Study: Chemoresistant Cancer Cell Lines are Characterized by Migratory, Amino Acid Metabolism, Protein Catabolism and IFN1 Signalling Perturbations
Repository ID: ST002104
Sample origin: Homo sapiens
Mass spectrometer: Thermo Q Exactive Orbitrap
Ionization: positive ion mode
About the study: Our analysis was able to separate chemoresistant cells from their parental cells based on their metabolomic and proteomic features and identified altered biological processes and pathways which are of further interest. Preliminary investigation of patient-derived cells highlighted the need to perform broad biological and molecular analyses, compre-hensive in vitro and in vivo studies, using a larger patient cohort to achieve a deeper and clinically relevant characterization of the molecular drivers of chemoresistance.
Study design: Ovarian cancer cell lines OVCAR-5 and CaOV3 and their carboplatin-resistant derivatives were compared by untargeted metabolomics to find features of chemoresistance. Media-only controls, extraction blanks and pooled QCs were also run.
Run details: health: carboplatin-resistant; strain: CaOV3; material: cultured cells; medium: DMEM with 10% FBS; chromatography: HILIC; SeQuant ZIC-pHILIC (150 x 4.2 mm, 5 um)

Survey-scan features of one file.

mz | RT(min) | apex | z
121.0722 | 10.93 | 1.7e7 | -
216.0584 | 10.93 | 1.1e7 | 1
189.0870 | 10.96 | 7.4e6 | -
119.0553 | 11.04 | 5.6e6 | -
340.2595 | 11.05 | 5.4e7 | 2
262.1285 | 11.05 | 7.6e6 | 1
178.0864 | 11.05 | 6.0e6 | 1
280.1391 | 11.07 | 4.4e7 | 1
139.0504 | 11.07 | 2.1e7 | 1
213.0989 | 11.08 | 8.8e6 | -
150.0711 | 11.10 | 7.0e6 | -
150.0584 | 11.13 | 1.2e9 | 1
133.0319 | 11.13 | 1.6e8 | 1
104.0530 | 11.13 | 2.7e7 | 1
253.0067 | 11.13 | 2.2e7 | 1
156.0720 | 11.13 | 1.1e7 | -
194.0224 | 11.13 | 7.9e6 | -
234.0148 | 11.16 | 1.4e7 | -
212.0952 | 11.17 | 1.2e8 | -
150.0683 | 11.17 | 5.8e6 | -
138.0551 | 11.22 | 2.4e7 | -
148.0606 | 11.26 | 9.7e6 | 1
413.7783 | 11.26 | 6.9e6 | -
188.0708 | 11.31 | 8.6e7 | 1
227.0792 | 11.31 | 1.3e7 | 1
205.0974 | 11.33 | 2.3e8 | 1
204.1344 | 11.33 | 1.4e7 | 1
218.1283 | 11.33 | 1.0e7 | -
192.1385 | 11.33 | 9.4e6 | 1
228.0980 | 11.33 | 7.2e6 | 1
249.0611 | 11.36 | 1.1e7 | -
289.0536 | 11.36 | 6.3e6 | 1
235.9130 | 11.42 | 5.7e7 | -
324.8457 | 11.42 | 2.2e7 | 1
322.8475 | 11.42 | 1.8e7 | -
172.1334 | 11.42 | 9.0e6 | -
204.0869 | 11.42 | 8.8e6 | -
244.0793 | 11.42 | 8.5e6 | 1
233.9149 | 11.43 | 6.1e7 | -
237.9113 | 11.43 | 1.3e7 | -
222.0975 | 11.43 | 6.9e6 | 1
351.7520 | 11.57 | 7.5e6 | 2
127.0504 | 11.63 | 7.8e6 | 1
148.0969 | 11.75 | 2.6e7 | 1
145.0473 | 11.75 | 2.5e7 | 1
234.0771 | 11.81 | 6.3e7 | 1
104.0708 | 11.81 | 1.6e7 | 1
169.0473 | 11.81 | 8.4e6 | 1
249.1574 | 11.81 | 5.9e6 | 1
358.9678 | 11.87 | 5.9e6 | -
380.9756 | 11.88 | 6.9e6 | 1
213.0111 | 11.90 | 3.7e7 | -
170.0926 | 11.91 | 5.0e7 | -
191.0292 | 11.91 | 4.5e7 | -
402.9577 | 11.91 | 6.8e6 | 1
359.0688 | 11.91 | 6.6e6 | 1
381.0508 | 11.93 | 5.7e6 | 1
318.9752 | 11.94 | 1.5e7 | 1
296.9934 | 11.94 | 6.8e6 | -
130.0864 | 11.96 | 1.9e7 | 1
337.0870 | 11.96 | 6.8e6 | 1
548.9408 | 11.96 | 6.1e6 | 1
464.9588 | 11.97 | 5.8e6 | -
253.0035 | 11.99 | 1.4e7 | -
358.9936 | 11.99 | 7.4e6 | 1
330.0900 | 12.07 | 7.0e6 | -
118.0864 | 12.11 | 1.2e9 | 1
373.9785 | 12.11 | 1.2e7 | 1
308.0068 | 12.11 | 8.4e6 | 1
435.9791 | 12.11 | 8.2e6 | -
162.0503 | 12.11 | 6.2e6 | -
202.0428 | 12.13 | 3.6e7 | 1
257.0745 | 12.13 | 1.0e7 | 1
268.0145 | 12.13 | 9.6e6 | 1
124.1003 | 12.13 | 8.9e6 | -
581.9621 | 12.13 | 8.1e6 | 1
351.9967 | 12.16 | 7.9e6 | 1
172.1334 | 12.17 | 8.4e6 | -
351.2505 | 12.34 | 1.9e7 | 2
116.0610 | 12.37 | 9.6e6 | -
116.0819 | 12.37 | 7.9e6 | -
116.0567 | 12.37 | 7.0e6 | -
138.0527 | 12.37 | 5.7e6 | -
200.0272 | 12.41 | 1.1e7 | -
265.9987 | 12.41 | 6.2e6 | -
116.0708 | 12.43 | 1.4e9 | 1
122.0846 | 12.43 | 2.4e7 | -
219.0191 | 12.46 | 1.1e7 | -
116.0555 | 12.46 | 8.3e6 | -
116.0775 | 12.47 | 8.1e6 | -
116.0880 | 12.47 | 7.2e6 | -
402.1442 | 12.52 | 1.3e7 | -
158.0926 | 12.53 | 1.0e7 | 1
160.1334 | 12.64 | 6.4e7 | 1
162.1126 | 12.68 | 8.4e8 | 1
146.1177 | 12.68 | 2.0e8 | 1
476.3291 | 12.73 | 7.0e6 | -
276.1442 | 12.74 | 1.2e7 | 1
204.0634 | 12.79 | 7.4e6 | 1
394.0098 | 12.79 | 5.8e6 | 1
170.0926 | 12.80 | 4.0e7 | 1
165.0548 | 12.80 | 2.8e7 | 1
248.0271 | 12.80 | 2.1e7 | 1
415.9917 | 12.80 | 5.8e6 | 1
182.0814 | 12.82 | 2.6e8 | 1
136.0758 | 12.82 | 2.1e7 | 1
332.0092 | 12.82 | 7.4e6 | -
123.0442 | 12.82 | 7.0e6 | -
144.1021 | 12.85 | 1.6e7 | 1
226.0452 | 12.85 | 9.7e6 | 1
701.4932 | 12.88 | 1.1e7 | -
380.9756 | 12.88 | 6.1e6 | 1
548.9388 | 12.88 | 6.1e6 | -
234.0771 | 12.90 | 3.5e7 | 1
213.0111 | 12.90 | 3.2e7 | 1
191.0292 | 12.90 | 3.2e7 | -
175.0579 | 12.90 | 2.5e7 | 1
402.9576 | 12.90 | 6.1e6 | 1
253.0035 | 12.91 | 1.2e7 | 1
358.9937 | 12.91 | 6.1e6 | 1
318.9752 | 12.93 | 1.4e7 | 1
128.9574 | 13.12 | 5.7e6 | -
362.2415 | 13.20 | 6.4e6 | -
166.0535 | 13.42 | 1.9e7 | 1
188.1031 | 13.42 | 7.1e6 | 1
117.0661 | 13.42 | 5.6e6 | -
152.9486 | 13.51 | 6.1e6 | -
203.0528 | 13.57 | 8.5e7 | 1
234.0772 | 13.57 | 1.6e7 | -
247.1402 | 13.57 | 5.9e6 | -
258.1101 | 13.83 | 3.2e8 | 1
280.0921 | 13.83 | 1.3e8 | 1
302.0740 | 13.85 | 1.1e7 | 1
205.0684 | 13.98 | 2.7e7 | 1
747.8305 | 14.01 | 6.0e6 | -
831.8129 | 14.01 | 5.7e6 | -
402.8824 | 14.03 | 2.3e7 | 1
822.7945 | 14.07 | 7.7e6 | -
318.9001 | 14.09 | 5.1e7 | -
106.9718 | 14.09 | 1.3e7 | -
309.1293 | 14.09 | 8.1e6 | 1
676.8109 | 14.10 | 7.1e6 | -
424.8642 | 14.12 | 1.4e7 | 1
508.8471 | 14.13 | 7.2e6 | -
610.8655 | 14.15 | 2.5e7 | 1
906.7762 | 14.15 | 5.7e6 | -
592.8338 | 14.15 | 5.7e6 | -
296.9182 | 14.16 | 4.9e7 | -
340.8818 | 14.16 | 4.0e7 | -
632.8475 | 14.16 | 2.8e7 | -
442.9012 | 14.16 | 1.4e7 | -
1114.7604 | 14.16 | 9.6e6 | -
526.8840 | 14.18 | 4.6e7 | -
884.7943 | 14.18 | 2.1e7 | 1
778.8298 | 14.18 | 2.1e7 | -
1136.7428 | 14.18 | 1.4e7 | -
862.8120 | 14.18 | 1.2e7 | -
946.7943 | 14.18 | 1.1e7 | 1
738.8121 | 14.18 | 9.1e6 | -
758.8203 | 14.18 | 7.1e6 | -
129.9570 | 14.18 | 6.1e6 | -
926.7860 | 14.19 | 6.2e6 | -
800.8120 | 14.21 | 2.6e7 | 1
968.7765 | 14.21 | 1.4e7 | -
1030.7778 | 14.21 | 1.1e7 | -
380.9007 | 14.22 | 4.1e7 | -
716.8298 | 14.22 | 2.8e7 | 1
464.8833 | 14.22 | 2.5e7 | 1
694.8476 | 14.22 | 2.5e7 | -
252.9284 | 14.22 | 2.1e7 | -
486.8659 | 14.22 | 1.9e7 | -
1052.7602 | 14.22 | 1.2e7 | -
873.8034 | 14.22 | 5.9e6 | -
1220.7257 | 14.24 | 1.1e7 | -
570.8475 | 14.25 | 1.5e7 | 1
842.8028 | 14.25 | 7.2e6 | 1
552.8097 | 14.25 | 6.3e6 | 1
168.9462 | 14.27 | 1.1e8 | 1
274.9103 | 14.27 | 6.7e7 | -
446.8457 | 14.27 | 1.8e7 | -
654.8296 | 14.27 | 1.3e7 | -
358.8932 | 14.27 | 5.9e6 | -
128.9537 | 14.28 | 4.2e8 | -
234.9179 | 14.28 | 1.1e8 | -
380.8750 | 14.28 | 2.3e7 | -
358.9187 | 14.28 | 2.0e7 | -
212.9360 | 14.28 | 1.6e7 | -
548.8661 | 14.30 | 2.9e7 | -
274.9348 | 14.33 | 1.4e7 | 1
176.0408 | 14.40 | 7.7e6 | -
606.8246 | 14.43 | 6.0e6 | -
132.0769 | 14.45 | 4.3e8 | 1
154.0589 | 14.45 | 4.4e7 | 1
136.0483 | 14.46 | 1.2e7 | 1
622.9646 | 14.46 | 8.0e6 | 1
332.8693 | 14.53 | 9.7e6 | -
354.8769 | 14.53 | 9.3e6 | -
522.8422 | 14.53 | 6.4e6 | -
309.0170 | 14.53 | 6.3e6 | 1
129.0660 | 14.54 | 2.0e7 | -
